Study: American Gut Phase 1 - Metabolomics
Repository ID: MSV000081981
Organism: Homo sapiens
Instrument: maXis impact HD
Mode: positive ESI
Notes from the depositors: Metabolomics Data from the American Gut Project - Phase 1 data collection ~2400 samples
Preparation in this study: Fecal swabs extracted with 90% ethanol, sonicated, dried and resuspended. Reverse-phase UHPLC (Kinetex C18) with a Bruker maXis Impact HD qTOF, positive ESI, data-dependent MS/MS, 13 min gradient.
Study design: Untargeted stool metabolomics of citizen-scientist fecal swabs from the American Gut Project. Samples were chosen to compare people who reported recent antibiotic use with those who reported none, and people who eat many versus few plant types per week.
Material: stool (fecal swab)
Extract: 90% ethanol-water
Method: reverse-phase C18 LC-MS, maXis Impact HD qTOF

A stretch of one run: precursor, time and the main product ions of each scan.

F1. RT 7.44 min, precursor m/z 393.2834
83.0850;45
89.0585;250
101.0596;63
107.0838;53
124.0796;53
127.1494;61
132.1013;63
133.0831;347
137.1321;57
139.1409;45
177.1100;294
183.0978;49
189.0498;45
206.1988;51
259.0820;66
283.2045;55
283.2645;999
284.2666;180
365.1423;59
372.2289;49
390.7524;104
391.2448;102

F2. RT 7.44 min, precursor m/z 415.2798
81.0686;157
89.0577;250
119.0835;85
123.1125;77
125.1277;66
133.0844;242
139.0485;107
165.1612;127
173.0991;80
219.1184;72
221.2174;72
239.2460;193
240.2420;168
269.2025;107
283.2636;999
284.1823;85
284.2667;187
331.2703;74
353.2067;88
412.7207;138
412.7573;198
413.3035;264

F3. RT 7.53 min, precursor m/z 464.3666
80.0544;51
95.0838;59
102.0684;62
117.0836;72
135.1202;60
137.0611;45
163.0953;74
164.0174;80
209.1030;68
255.2310;127
283.2637;999
284.2566;183
284.8502;60
285.1865;53
285.2270;64
286.2753;47
294.0067;64
335.2794;74
427.3575;60
428.3620;60
445.3880;66
446.3767;55

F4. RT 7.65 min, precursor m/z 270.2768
85.0671;29
85.1012;26
99.1213;28
151.1492;22
167.9718;22
254.2563;25
270.2782;999

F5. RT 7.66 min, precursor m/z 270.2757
83.0867;45
86.1012;39
109.1005;23
125.0942;21
187.1574;34
270.2797;999

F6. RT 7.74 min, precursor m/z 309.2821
79.0528;592
81.0683;407
97.1006;758
121.1013;407
128.0316;407
168.8694;999
181.1039;333
187.1091;296
202.8693;425
272.8790;407

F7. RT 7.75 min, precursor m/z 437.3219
81.0673;17
85.0980;10
97.1017;9
98.9827;166
105.0688;11
116.9917;38
165.0923;9
175.1461;10
177.1112;18
199.1781;10
235.1497;10
265.1773;11
268.9242;14
278.9951;11
284.2919;10
351.3161;12
377.2591;11
398.3461;10
411.5046;10
420.2643;10
435.3556;13
437.3240;999

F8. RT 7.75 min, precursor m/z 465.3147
109.0999;89
126.0181;60
165.0967;127
168.0626;127
183.1692;60
189.1026;86
228.2002;83
290.1249;66
313.2998;72
328.3017;104
333.1850;66
345.2700;69
345.3092;60
361.0037;72
405.2960;135
414.3653;63
433.7525;60
435.2072;95
462.3972;63
463.3169;60
463.4406;69
465.3172;999

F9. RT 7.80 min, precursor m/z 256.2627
83.0435;78
84.0797;63
237.1848;66
239.1650;88
256.2607;999

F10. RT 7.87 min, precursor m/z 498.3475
84.0796;25
87.0427;75
89.0587;211
90.0592;48
97.1017;39
127.1156;31
133.0846;355
134.0875;35
155.0950;36
171.1347;30
177.1091;140
221.1391;67
311.2941;999
312.2979;314
313.2943;30
386.8329;29
470.8289;30
495.3245;93
495.7980;30
495.8273;35
496.3321;25
498.3531;147

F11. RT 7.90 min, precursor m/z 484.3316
89.0573;89
95.0819;29
97.0980;35
117.0887;36
133.0851;81
137.1316;23
166.0891;47
171.1390;33
188.1011;23
227.1985;118
228.2014;21
265.1570;22
267.2606;33
268.2697;26
311.2541;36
311.2929;999
312.2942;222
313.2824;27
313.3023;39
464.3872;22
481.2895;22
481.3434;35

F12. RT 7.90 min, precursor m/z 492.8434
85.1009;24
87.0413;24
89.0582;152
109.1005;23
124.0776;31
133.0840;170
134.0897;21
171.1360;30
177.1096;149
199.1687;27
221.1361;55
227.2003;26
267.2689;35
297.2799;31
311.2929;999
312.2982;150
351.1946;25

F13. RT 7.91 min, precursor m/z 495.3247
87.0425;33
89.0578;197
95.0834;23
133.0844;270
155.0970;20
177.1110;153
221.1393;52
267.2650;40
311.2933;965
312.2960;263
313.2987;22
495.3222;999

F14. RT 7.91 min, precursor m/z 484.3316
81.0711;28
83.0843;31
85.0967;37
89.0576;120
95.0851;34
97.1002;33
123.1133;22
133.0848;44
137.1304;20
144.0771;39
166.0889;51
188.1035;35
265.2471;26
267.2665;51
268.2733;24
311.2938;999
312.2516;20
312.2970;252
313.2918;23
481.2625;26
482.3570;29

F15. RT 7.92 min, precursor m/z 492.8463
80.0531;37
85.1006;20
89.0587;121
95.0838;21
111.0764;20
133.0840;160
155.0981;24
177.1124;153
227.1980;23
267.2698;60
297.2766;34
311.2934;999
312.2977;262
313.3019;27

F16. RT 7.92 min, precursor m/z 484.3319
81.0689;23
89.0553;64
97.0995;28
109.0969;20
133.0849;83
144.0762;36
166.0906;30
177.1139;21
210.1159;30
267.2677;70
311.2373;21
311.2940;999
312.2974;241
313.2991;34
351.2010;28
464.4176;22

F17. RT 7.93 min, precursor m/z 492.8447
89.0574;277
95.0829;27
102.0649;31
113.1295;28
133.0846;139
155.0975;45
161.1188;21
177.1099;93
199.1242;38
221.1359;27
227.2043;52
267.2699;32
297.2896;24
311.2938;999
312.2970;244
313.3057;51
327.2101;26
344.2436;20
478.7152;22

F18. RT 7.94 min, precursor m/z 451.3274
89.0569;192
95.0836;67
98.9818;35
112.1221;26
133.0579;30
133.0834;227
144.9933;27
171.1367;76
177.1116;140
178.1094;29
179.1239;27
196.0855;30
219.1216;27
221.1348;86
227.2032;86
267.2683;80
268.2690;48
288.0757;27
311.2030;31
311.2932;999
312.2987;136
313.3005;33

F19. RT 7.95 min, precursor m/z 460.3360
89.0568;103
95.0842;49
109.1011;58
113.1298;40
133.0853;125
152.1505;51
155.1715;39
165.1652;36
166.0879;42
177.1163;101
191.0979;39
255.2301;38
267.2311;43
267.2683;46
311.2927;999
312.2935;144
321.2437;49
402.2282;42
457.2904;109
458.2494;41
458.2875;104
458.7975;42

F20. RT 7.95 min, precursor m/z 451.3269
83.0877;21
85.0979;29
87.0427;23
89.0578;205
98.9819;36
111.1175;53
123.1185;22
133.0840;273
155.0954;31
171.1340;50
175.0925;42
177.1080;129
183.1793;23
221.1381;42
227.2011;41
228.1986;26
267.2644;49
311.2526;31
311.2932;999
312.2966;253

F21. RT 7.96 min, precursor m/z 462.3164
89.0566;132
95.0840;92
111.1181;73
126.0207;53
133.0470;54
133.0841;143
138.1362;51
166.0867;49
221.1394;73
239.1397;70
249.2548;64
267.2710;116
268.2776;80
283.2624;522
284.2645;107
310.6887;72
311.2971;999
312.2950;112
319.7390;70
354.7104;61
377.2116;56
404.2340;61

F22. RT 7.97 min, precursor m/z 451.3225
81.0691;44
87.0410;43
89.0577;467
91.0708;47
102.0662;55
133.0839;300
155.0990;58
156.0761;41
171.1413;65
175.0897;47
177.1110;206
199.1226;51
208.0875;47
221.1325;47
267.2646;98
277.9973;57
283.1750;40
311.2567;43
311.2942;999
312.2924;137
316.7061;47
351.3211;40

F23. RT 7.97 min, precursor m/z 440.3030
95.0480;66
97.0627;85
109.0995;66
133.0869;145
137.1321;63
179.1737;116
189.1584;79
233.1894;85
238.9935;119
249.1686;60
249.2589;94
263.2725;82
267.2637;229
268.2709;60
273.0446;72
311.2932;999
312.2950;157
323.2832;63
408.8657;63
410.1606;94
438.4120;57
438.5033;176

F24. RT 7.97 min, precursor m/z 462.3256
85.0973;69
89.0592;207
97.1040;106
151.0974;69
183.1312;66
188.1068;143
199.1282;87
203.0794;61
221.1379;236
227.2008;56
267.2653;246
283.2264;61
283.2624;832
284.2644;178
299.0653;56
311.2182;58
311.2943;999
312.2941;313
344.2569;69
393.2066;58
401.3386;64
459.2988;109

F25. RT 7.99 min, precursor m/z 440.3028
85.0972;463
89.0561;376
109.1058;724
111.1200;405
113.1309;420
135.1138;405
137.0544;376
137.1294;434
165.1594;275
177.1162;362
221.2258;348
249.2547;376
257.1164;536
267.2733;883
287.2345;478
311.2903;536
312.2964;999
325.2820;376
333.3264;521
342.1570;376
438.2274;449
438.5049;652

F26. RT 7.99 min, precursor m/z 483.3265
107.0848;107
117.0898;153
133.0835;129
137.1311;70
165.0934;110
173.1528;171
175.1463;67
178.0550;70
188.1022;78
221.1249;67
225.2712;88
233.1464;75
267.2698;72
311.2879;262
312.2963;115
320.1863;59
334.1082;67
430.2841;72
431.7685;102
463.4063;99
480.7684;64
483.3284;999

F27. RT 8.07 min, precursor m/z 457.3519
85.0974;56
89.0649;75
106.0885;77
133.0906;152
155.0062;56
170.0038;44
177.1061;49
177.1634;84
197.9274;56
212.9500;59
219.9720;51
249.1483;51
268.2696;51
311.2922;999
312.2964;239
313.3046;63
320.2338;63
424.7218;37
454.0925;40
454.3269;94
455.2913;42

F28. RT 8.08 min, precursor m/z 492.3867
98.9829;74
126.0897;55
156.0392;63
209.0966;74
271.2609;71
283.2625;179
284.2770;45
285.2480;60
311.2914;999
312.3000;266
429.2991;63
476.3830;79

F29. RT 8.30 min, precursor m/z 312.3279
102.0934;33
169.1479;39
170.1499;28
200.1936;52
202.0126;63
235.2426;33
267.0413;46
312.3278;999

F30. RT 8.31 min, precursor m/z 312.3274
81.0690;545
84.0901;885
85.1022;999
102.0944;931
111.1170;590
115.0528;386
116.1055;522
132.0877;386
145.0977;522
181.1195;840
209.0084;409
243.1322;545
309.1323;386

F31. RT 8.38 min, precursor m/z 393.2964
109.0998;473
111.1151;79
133.1032;93
145.1006;60
149.0190;235
167.0338;60
190.9051;112
202.0247;63
252.9601;129
267.2511;79
269.2786;63
304.1708;69
391.3033;66
391.3673;79
393.3012;999

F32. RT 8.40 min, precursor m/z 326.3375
87.0434;76
229.1914;85
254.2457;52
265.1436;65
284.2938;999
284.7958;52
285.2573;63
285.2985;205
286.3085;90
290.2478;93
297.8426;44
324.3245;134
326.3399;775

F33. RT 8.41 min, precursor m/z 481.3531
109.0074;55
117.0929;122
135.1102;58
137.0569;80
182.0963;91
213.1276;66
228.2028;66
261.1781;80
283.2678;91
339.2955;50
391.3270;47
405.3615;53
427.3444;97
459.0338;61
462.3752;53
464.0710;55
467.3903;66
479.2361;53
481.3544;999

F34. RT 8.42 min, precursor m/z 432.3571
97.0987;90
98.9844;999
109.0987;446
119.0860;72
123.1123;84
141.1237;72
147.1133;93
151.0762;275
164.0789;177
165.0883;130
167.0617;81
175.0964;81
183.9954;96
191.1106;339
192.1149;81
201.1706;93
249.2599;78
284.2593;81
310.2809;75
414.3390;165
430.3603;113
432.3570;171

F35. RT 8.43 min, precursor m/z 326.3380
83.0832;91
89.0604;88
95.0835;59
133.0815;94
157.0982;91
158.1057;53
194.1921;94
200.1404;80
213.1620;59
284.2939;999
285.3027;239
324.3271;59
326.3414;804

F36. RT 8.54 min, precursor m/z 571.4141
81.0284;53
115.0721;34
115.1116;136
117.0900;108
149.0915;43
173.1509;172
174.1496;50
175.1312;77
185.1313;112
214.1582;113
231.1951;78
233.1702;35
240.1696;38
243.1788;27
272.1956;30
312.2923;30
369.2593;39
557.4666;32
568.4275;51
568.5768;32
569.4032;999
571.4209;212

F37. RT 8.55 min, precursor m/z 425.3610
87.0422;62
88.0459;71
93.0749;71
123.1139;60
135.0813;80
141.0534;56
165.0871;125
169.1014;49
187.1061;58
205.1042;36
205.1967;62
217.1923;82
257.9688;58
301.2954;58
364.1895;42
369.1960;47
379.3043;49
409.3488;40
422.4771;65
423.2125;40
423.3112;40
425.3566;999

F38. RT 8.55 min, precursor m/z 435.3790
93.0698;32
98.9491;22
98.9832;999
116.9928;165
117.0504;31
125.0585;24
167.0690;22
168.0725;24
194.9964;52
197.0093;69
214.9809;24
227.1990;34
229.0032;31
230.0112;21
233.9956;28
267.1695;74
269.0872;22
352.1870;28
417.3775;25
432.3624;22
433.2898;53
433.3365;26

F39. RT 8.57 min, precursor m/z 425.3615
87.0379;90
95.0809;56
117.0808;33
136.0721;39
138.1253;30
149.0958;38
149.1307;51
157.1016;36
167.0821;46
187.1438;34
219.2113;28
230.1940;51
282.8022;52
368.1731;36
379.3027;28
409.3425;54
413.2316;61
423.3201;90
425.3561;999

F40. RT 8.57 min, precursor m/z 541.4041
79.0491;38
87.0403;68
95.0808;29
142.0279;31
184.1659;31
199.1265;31
201.1217;33
227.0364;33
282.2788;67
283.2755;120
311.2949;33
399.2703;39
421.1722;33
432.2015;33
461.4048;38
537.8703;32
538.4789;36
538.5062;33
538.5438;87
539.3528;69
539.3916;90
541.4073;999

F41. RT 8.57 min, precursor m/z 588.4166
87.0443;61
117.0902;88
133.0965;48
173.1513;45
175.1336;60
227.2006;678
228.2066;95
230.1524;45
283.2630;46
291.2104;50
311.2893;54
334.2463;44
339.3318;92
391.7303;45
465.3993;62
486.2899;44
571.5269;62
576.9241;46
584.9163;52
585.3693;48
585.4318;999
586.4389;386

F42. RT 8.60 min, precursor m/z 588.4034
87.0446;40
123.1147;53
133.0822;105
137.1020;35
171.1451;33
175.1322;36
177.1096;34
224.1323;34
227.1992;999
228.2048;185
233.1729;70
234.8155;35
255.2317;61
301.1995;60
323.2890;30
323.7186;35
345.3502;49
349.2665;50
353.2538;31
585.2362;34
585.4233;245
586.4444;119

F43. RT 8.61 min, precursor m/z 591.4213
86.0616;61
89.0579;79
117.0901;112
133.0787;47
175.1275;44
199.1690;46
221.1398;49
227.1998;999
228.1998;90
233.1730;61
255.2318;80
310.3124;69
311.2951;98
339.3238;80
352.2502;67
588.1151;55
588.3213;73
588.3871;751
588.8892;479
589.3818;241
589.8953;80
591.4247;400

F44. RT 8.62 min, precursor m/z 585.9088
86.0585;33
117.0878;76
160.1351;39
173.1539;47
183.1738;32
221.1435;54
227.1991;999
228.2050;148
230.1568;34
255.2299;49
269.1956;40
273.1654;34
301.2086;53
309.2884;90
317.7095;36
345.3405;47
519.9052;49
528.5232;39
582.3644;34
582.9047;85
583.4213;80
585.9086;247

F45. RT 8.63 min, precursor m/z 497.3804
81.0691;69
82.0727;65
89.0573;63
98.9837;396
111.1155;92
117.0943;51
171.1338;82
231.1602;55
232.1312;61
236.2455;59
239.1226;57
267.1743;61
321.9674;55
325.1238;61
365.2570;88
437.1951;51
494.4103;55
494.5330;76
494.5698;157
495.4138;100
495.5647;178
497.3818;999

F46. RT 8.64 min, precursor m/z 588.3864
115.1098;71
117.0888;142
121.0983;41
175.1311;50
191.0762;35
199.1722;110
227.1985;580
228.2063;91
233.1879;31
234.1761;29
288.7045;44
310.2832;38
311.2930;29
546.7278;31
554.9036;36
558.0267;28
584.9069;33
585.4206;38
585.4601;32
585.9149;174
586.4122;124
588.3851;999

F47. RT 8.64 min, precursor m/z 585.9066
87.0457;62
144.0978;60
171.1386;72
175.1283;72
199.1333;105
199.1706;102
210.8110;101
227.1203;59
227.2005;999
228.2030;152
229.2041;107
255.2366;138
273.1456;72
283.2604;94
334.2316;66
486.3108;81
582.4117;102
583.4064;62
583.4281;72
583.4684;84
583.5504;66
585.9056;448

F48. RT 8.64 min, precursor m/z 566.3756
86.0581;67
95.0848;58
133.0760;46
137.1123;41
175.1274;48
183.1730;62
189.1384;43
227.1987;999
228.2022;138
229.2103;84
232.1253;39
233.1661;36
255.2296;74
282.2731;92
302.3046;49
309.2845;104
310.3092;106
311.2881;54
563.3427;121
564.3898;68
564.5499;40
566.3734;776

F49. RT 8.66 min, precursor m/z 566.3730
85.1004;33
117.0900;67
131.0700;32
177.1069;45
199.1686;57
200.1195;27
227.1977;797
228.2000;39
233.1707;27
234.1405;44
255.2364;44
256.2354;38
270.2191;35
282.2788;171
283.2735;64
310.3127;84
417.2517;42
499.3299;29
557.8898;39
563.8882;60
564.3899;98
566.3749;999

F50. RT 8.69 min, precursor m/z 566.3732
83.0826;33
87.0438;35
99.0754;39
103.0362;33
108.0884;34
117.0872;55
183.1734;36
209.8280;36
227.1991;300
228.1997;55
255.2321;78
281.2867;31
282.2808;70
299.3070;41
309.3255;42
310.3111;49
311.2944;36
312.3381;36
563.3743;47
564.3973;83
564.5024;40
566.3701;999

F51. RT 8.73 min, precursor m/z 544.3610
115.0744;67
117.0913;119
132.0603;55
172.1387;92
186.1238;117
215.1439;69
225.2246;77
227.1981;263
247.0451;92
273.1877;82
285.2566;55
291.2302;67
302.2127;92
308.2150;64
328.0183;62
340.3121;92
438.2791;89
495.8263;64
505.3845;55
542.3969;77
542.6044;79
544.3619;999

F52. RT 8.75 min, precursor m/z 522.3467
133.0688;91
168.0133;88
175.1344;76
177.0491;93
177.1102;161
183.1682;116
190.9088;71
209.9065;68
211.2049;71
227.1981;999
228.2020;277
236.1683;91
236.2389;102
255.2316;62
268.2702;65
283.2690;68
331.2497;65
345.3576;85
519.3947;99
519.4506;85
520.3443;161
522.3450;490

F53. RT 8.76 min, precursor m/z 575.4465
86.0598;129
111.0789;97
115.1094;75
117.0893;138
155.1037;57
171.1372;674
199.1686;999
200.1681;62
202.1375;65
227.1998;757
233.1690;62
255.2280;746
256.2342;146
264.2660;65
291.2211;95
311.2858;54
336.2427;64
557.4569;105
559.4700;102
560.4778;75
572.4145;78
573.3589;109

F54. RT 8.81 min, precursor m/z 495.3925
87.0317;64
89.0585;45
98.9825;999
109.0971;55
111.1139;48
115.0772;57
116.9888;66
130.0800;52
206.1408;59
213.0773;45
221.1303;52
267.1694;196
268.1745;57
285.1776;59
381.3722;41
435.2307;64
435.3596;208
455.3322;59
457.3314;77
493.2211;78
493.3987;100
493.5375;46

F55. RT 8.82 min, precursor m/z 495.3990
95.0455;38
98.9830;999
116.9931;66
133.0853;72
155.0090;42
171.1362;31
177.1111;49
190.9001;38
195.0947;39
221.1386;38
267.1718;153
268.1744;58
285.1967;39
338.8483;45
346.2966;34
363.2977;36
409.9601;44
435.3605;327
436.3672;76
437.3642;49
457.3333;53
492.5483;58

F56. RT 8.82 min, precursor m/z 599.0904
81.0288;109
87.0434;934
99.0773;178
115.1129;159
117.0513;190
124.0871;187
128.0763;112
173.1512;153
185.1275;109
187.0972;109
206.1041;115
206.1353;175
227.1980;340
233.1685;212
283.2674;215
283.8698;159
299.2568;112
371.2263;109
389.2431;125
596.4603;140
597.3830;187
597.4323;999

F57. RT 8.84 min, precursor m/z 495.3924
80.9698;52
98.9824;999
111.1192;44
116.9937;104
117.0936;92
158.1263;37
183.2071;32
217.0899;37
267.1711;162
269.1662;33
271.3200;47
328.2849;36
373.2610;28
389.2208;29
435.3229;60
435.3636;320
436.3560;107
438.2405;37
457.3268;43
465.3934;32
493.2267;33
493.5673;33

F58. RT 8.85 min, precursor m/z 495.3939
85.0999;32
95.0841;35
98.9822;999
99.0773;43
116.9943;63
151.1501;50
224.2393;47
255.2260;52
267.1731;114
268.1789;33
283.1787;43
289.1516;43
380.1795;60
433.3596;32
435.3557;338
435.8208;28
436.3484;82
437.3599;32
457.3387;135
477.8307;35
492.5561;60

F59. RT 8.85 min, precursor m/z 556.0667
87.0417;301
101.0996;94
106.9062;124
117.0853;157
118.0464;104
124.0857;618
149.1285;97
157.1042;120
186.1297;157
204.1539;107
206.1585;110
215.1350;107
279.2482;94
303.1941;107
311.1836;120
372.3090;117
534.7951;104
551.1846;97
553.4103;999
553.7197;104
553.7608;107
554.4205;641

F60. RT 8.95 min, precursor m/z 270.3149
85.1007;84
270.3139;999

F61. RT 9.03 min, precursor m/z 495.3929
98.9311;55
98.9820;999
99.0712;31
107.0846;42
166.0923;44
223.1154;34
236.2349;91
250.2545;62
255.2054;35
261.1659;37
264.2585;33
267.1684;181
323.3689;31
358.4096;44
368.8074;34
413.2237;55
435.3547;228
436.3668;45
449.4602;35
457.3410;167
492.4129;31
493.5435;50

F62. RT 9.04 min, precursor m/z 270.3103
80.9141;999
181.1204;345
193.1168;454
208.1635;509
234.1491;418
244.1990;654
252.2334;454

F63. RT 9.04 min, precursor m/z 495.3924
98.9827;999
118.9961;53
119.1065;39
145.0806;42
170.1539;38
231.1369;41
236.2526;56
250.2438;42
255.2392;61
267.1704;425
289.1559;38
307.8217;42
310.8175;38
362.1982;74
391.1986;50
396.2604;53
435.3543;210
448.4132;41
457.3447;166
478.4723;58
493.2294;63
493.4152;38
